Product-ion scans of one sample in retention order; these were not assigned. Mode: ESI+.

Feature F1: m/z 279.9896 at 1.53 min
picco 84.960: 4,
picco 105.033: 100,
picco 106.037: 3,
picco 124.087: 4,
picco 156.011: 4,
picco 200.918: 7,
picco 204.044: 13,
picco 208.006: 3,
picco 218.929: 3,
picco 228.914: 4

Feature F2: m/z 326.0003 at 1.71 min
picco 121.065: 7,
picco 205.018: 9,
picco 223.028: 100,
picco 226.917: 8,
picco 240.926: 5,
picco 241.038: 37,
picco 246.856: 5,
picco 274.907: 18,
picco 302.984: 55,
picco 320.996: 23

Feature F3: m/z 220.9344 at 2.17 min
picco 90.977: 100,
picco 146.060: 10,
picco 158.060: 11,
picco 174.055: 28,
picco 175.058: 3

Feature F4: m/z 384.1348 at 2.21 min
picco 191.048: 19,
picco 192.056: 34,
picco 212.105: 5,
picco 240.993: 4,
picco 267.007: 4,
picco 281.072: 4,
picco 297.066: 100,
picco 298.069: 16,
picco 334.726: 5,
picco 384.137: 7

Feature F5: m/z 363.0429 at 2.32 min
picco 84.960: 6,
picco 198.055: 5,
picco 208.040: 24,
picco 226.051: 14,
picco 317.037: 8,
picco 335.048: 27,
picco 344.054: 6,
picco 353.059: 100,
picco 354.063: 7,
picco 363.043: 50

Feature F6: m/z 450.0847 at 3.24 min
picco 149.060: 7,
picco 153.018: 6,
picco 228.048: 98,
picco 229.050: 8,
picco 230.108: 5,
picco 273.076: 31,
picco 274.053: 100,
picco 274.079: 9,
picco 342.086: 6,
picco 397.208: 5

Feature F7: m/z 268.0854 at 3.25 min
picco 80.948: 3,
picco 105.033: 4,
picco 125.059: 3,
picco 171.033: 4,
picco 189.043: 8,
picco 209.048: 3,
picco 209.117: 3,
picco 227.059: 54,
picco 245.069: 100,
picco 263.080: 45

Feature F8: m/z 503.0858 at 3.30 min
picco 144.981: 21,
picco 162.991: 21,
picco 186.991: 11,
picco 205.001: 12,
picco 299.058: 69,
picco 317.068: 53,
picco 341.069: 19,
picco 369.065: 28,
picco 397.059: 11,
picco 457.080: 100

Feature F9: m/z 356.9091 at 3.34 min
picco 80.948: 5,
picco 86.097: 4,
picco 90.977: 100,
picco 107.049: 4,
picco 143.095: 4,
picco 220.935: 60,
picco 250.156: 4,
picco 277.046: 7,
picco 288.922: 22,
picco 351.824: 4

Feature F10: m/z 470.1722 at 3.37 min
picco 134.998: 3,
picco 191.049: 40,
picco 192.056: 14,
picco 298.140: 6,
picco 332.140: 3,
picco 367.105: 17,
picco 383.103: 100,
picco 384.107: 14,
picco 396.133: 12,
picco 470.169: 6

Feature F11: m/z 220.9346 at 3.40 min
picco 90.977: 100,
picco 174.985: 5,
picco 204.048: 18

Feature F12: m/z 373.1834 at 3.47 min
picco 77.092: 2,
picco 90.977: 11,
picco 102.370: 2,
picco 139.432: 2,
picco 373.183: 100
